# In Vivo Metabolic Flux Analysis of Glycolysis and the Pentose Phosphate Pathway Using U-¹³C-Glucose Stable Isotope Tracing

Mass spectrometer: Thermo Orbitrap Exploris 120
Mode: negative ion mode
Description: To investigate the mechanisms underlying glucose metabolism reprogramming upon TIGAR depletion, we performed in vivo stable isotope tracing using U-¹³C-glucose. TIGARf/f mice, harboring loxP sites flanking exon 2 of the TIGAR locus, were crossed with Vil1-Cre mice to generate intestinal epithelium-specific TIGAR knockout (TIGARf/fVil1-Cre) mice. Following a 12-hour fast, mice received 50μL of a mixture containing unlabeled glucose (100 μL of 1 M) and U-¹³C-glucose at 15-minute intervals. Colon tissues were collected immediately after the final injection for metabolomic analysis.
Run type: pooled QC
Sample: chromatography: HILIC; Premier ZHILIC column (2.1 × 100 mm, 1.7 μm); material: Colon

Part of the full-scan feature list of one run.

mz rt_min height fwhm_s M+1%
426.932 5.41 2.0e5 1 -
268.937 5.41 1.8e6 2 -
402.987 5.41 1.3e6 2 -
258.038 5.41 1.2e6 3 -
234.911 5.41 9.8e5 2 -
250.973 5.41 8.5e5 2 -
384.977 5.41 8.1e5 2 -
363.033 5.41 6.1e5 2 11
752.060 5.41 4.4e5 2 -
194.900 5.41 3.2e5 5 -
595.021 5.41 3.0e5 2 36
230.973 5.41 2.7e5 2 -
312.888 5.41 2.5e5 2 -
178.884 5.41 1.8e6 4 -
211.001 5.41 1.1e6 2 -
303.049 5.41 7.7e5 1 -
298.024 5.41 3.6e5 5 -
538.979 5.41 3.4e5 2 -
209.030 5.41 3.2e5 2 -
424.971 5.41 3.1e5 2 -
502.912 5.41 3.1e5 2 -
304.115 5.41 2.5e5 3 -
253.050 5.41 2.4e5 4 -
838.026 5.41 2.2e5 3 -
580.046 5.41 2.1e5 4 -
252.921 5.41 2.1e5 2 -
402.974 5.41 2.0e5 2 -
800.070 5.42 1.6e6 2 26
197.895 5.42 7.3e5 5 19
816.044 5.42 6.6e5 2 26
423.008 5.42 3.3e5 2 -
972.083 5.42 3.2e5 2 -
441.069 5.42 2.8e5 2 -
374.086 5.42 2.3e5 2 -
858.075 5.42 2.3e5 2 -
459.031 5.42 2.3e5 2 -
381.044 5.42 1.9e5 3 -
328.937 5.42 1.4e6 3 -
738.116 5.42 4.4e5 2 -
265.148 5.42 4.3e5 6 -
822.052 5.42 3.5e5 2 -
216.985 5.42 2.2e5 3 -
422.954 5.42 2.0e5 5 -
402.995 5.43 1.1e6 2 15
201.071 5.43 7.2e5 4 17
210.008 5.43 3.5e5 2 -
203.082 5.43 3.2e5 4 -
519.054 5.43 1.6e6 3 16
203.087 5.43 1.3e6 3 -
302.533 5.43 8.4e5 2 27
400.971 5.43 7.4e5 2 -
684.051 5.43 7.3e5 2 29
216.945 5.43 7.2e5 2 -
202.969 5.43 6.3e5 2 -
577.059 5.43 4.6e5 3 -
151.520 5.43 4.6e5 2 -
111.020 5.43 3.0e5 3 -
809.154 5.43 2.1e5 1 -
563.069 5.43 2.0e5 3 -
364.950 5.44 1.3e6 3 -
494.047 5.44 4.1e5 3 -
541.035 5.44 2.6e5 3 -
604.058 5.44 2.1e5 1 50
954.121 5.44 1.9e6 2 27
202.079 5.44 1.9e6 4 -
644.030 5.44 1.0e6 3 24
399.010 5.44 8.8e5 4 12
382.961 5.44 5.5e5 3 -
641.090 5.44 2.5e5 3 -
976.103 5.45 6.5e5 2 25
409.043 5.45 6.3e5 5 -
197.903 5.45 3.8e5 2 -
798.054 5.45 3.2e5 2 -
992.076 5.45 3.1e5 2 35
181.900 5.45 3.1e5 3 -
269.916 5.45 1.4e6 3 24
314.019 5.45 1.4e6 2 11
248.957 5.45 1.1e6 2 -
133.014 5.45 7.1e5 5 -
717.069 5.45 5.5e5 2 -
232.895 5.45 3.4e5 2 -
348.037 5.45 2.8e5 3 -
164.905 5.45 2.2e5 5 -
544.039 5.45 2.1e5 2 -
398.955 5.45 1.4e6 2 -
179.892 5.45 1.1e6 3 -
192.900 5.45 1.0e6 3 -
228.957 5.45 8.0e5 2 -
266.922 5.45 7.0e5 3 -
242.034 5.45 5.1e5 2 -
362.934 5.45 3.0e5 2 -
286.927 5.45 2.1e5 2 -
1043.133 5.45 2.1e5 2 -
78.958 5.45 2.0e5 4 -
446.965 5.46 1.5e6 2 16
369.022 5.46 1.0e6 3 14
384.996 5.46 4.9e5 4 11
539.020 5.46 4.1e5 2 -
103.004 5.46 2.9e5 3 -
136.007 5.46 1.0e6 1 4
131.035 5.46 8.9e5 2 -
361.018 5.46 5.9e5 3 -
87.045 5.46 4.4e5 2 -
220.895 5.46 4.2e5 3 -
250.905 5.46 3.0e5 3 -
246.968 5.46 2.6e5 3 -
733.043 5.46 2.3e5 2 -
147.030 5.47 1.7e6 1 -
648.096 5.47 8.0e5 2 24
87.009 5.47 4.9e5 9 -
174.947 5.47 4.0e5 3 -
472.063 5.47 3.9e5 2 -
788.090 5.47 3.3e5 3 32
154.018 5.47 3.0e5 2 -
484.054 5.47 2.1e5 2 -
566.027 5.47 2.1e5 2 -
530.014 5.47 2.0e5 2 -
111.009 5.47 9.5e5 4 -
195.906 5.47 6.8e5 5 10
217.980 5.47 3.4e5 2 -
601.105 5.47 3.0e5 1 -
216.854 5.47 2.5e5 2 -
193.026 5.47 2.1e5 2 -
588.009 5.47 2.0e5 2 -
80.965 5.47 1.9e5 2 -
199.001 5.47 1.9e5 2 -
239.962 5.48 7.9e5 2 -
75.009 5.48 7.5e5 1 -
752.132 5.48 6.3e5 2 24
254.991 5.48 4.0e5 2 -
85.029 5.48 3.8e5 2 -
255.936 5.48 2.6e5 2 -
378.026 5.48 2.0e5 2 -
481.050 5.48 1.4e6 2 17
426.013 5.48 4.2e5 2 10
192.911 5.48 2.3e5 5 -
128.035 5.49 5.8e5 3 8
274.104 5.49 5.2e5 2 12
156.030 5.49 3.1e5 2 -
273.966 5.49 3.0e5 2 -
530.068 5.49 2.9e5 2 20
176.895 5.49 2.1e5 5 -
174.041 5.49 1.0e6 2 8
132.030 5.49 9.2e5 3 4
251.004 5.49 3.4e5 3 -
117.929 5.49 3.3e5 4 -
236.953 5.49 2.4e5 5 -
71.014 5.49 2.0e5 3 -
184.955 5.50 4.5e5 2 -
243.099 5.50 3.5e5 2 -
136.033 5.50 3.4e5 2 -
246.955 5.50 3.2e5 4 -
103.040 5.50 3.1e5 3 -
337.056 5.50 3.4e5 2 12
313.044 5.50 2.4e5 2 -
304.061 5.50 2.0e5 3 -
75.009 5.51 9.4e5 2 -
175.025 5.51 1.8e6 1 -
101.024 5.51 6.6e5 3 6
179.056 5.51 5.8e5 11 -
115.004 5.51 5.2e5 2 -
273.038 5.51 2.0e5 1 -
270.968 5.52 3.7e5 4 -
154.947 5.52 3.2e5 4 -
138.980 5.52 2.3e5 4 -
172.958 5.52 1.9e5 4 -
429.058 5.52 4.0e5 2 14
272.883 5.52 3.9e5 4 -
160.025 5.52 3.9e5 2 -
117.929 5.53 3.4e5 2 -
172.955 5.54 5.6e5 1 -
495.029 5.54 2.2e5 2 -
306.940 5.54 1.1e6 3 8
437.034 5.54 6.5e5 1 -
563.078 5.54 6.3e5 1 20
599.076 5.54 3.9e5 2 19
270.932 5.54 3.8e5 4 -
100.934 5.54 3.4e5 2 -
422.026 5.54 3.3e5 2 -
406.914 5.54 2.8e5 2 -
432.984 5.55 1.7e6 2 14
89.024 5.55 1.4e6 8 -
423.022 5.55 1.1e6 2 14
144.923 5.55 3.3e5 2 -
843.111 5.55 2.9e5 1 -
268.916 5.55 2.6e5 2 -
193.026 5.55 2.3e5 4 -
667.126 5.55 2.2e5 2 -
445.020 5.55 2.0e5 1 -
547.000 5.55 2.0e5 3 -
85.029 5.55 7.8e5 5 -
791.035 5.55 4.7e5 2 -
591.074 5.55 3.2e5 3 28
88.988 5.55 2.1e5 4 -
577.094 5.55 9.1e5 2 23
325.031 5.55 7.8e5 3 13
415.041 5.55 5.6e5 2 -
510.048 5.55 4.4e5 2 -
246.992 5.55 3.8e5 2 -
375.070 5.55 3.4e5 2 -
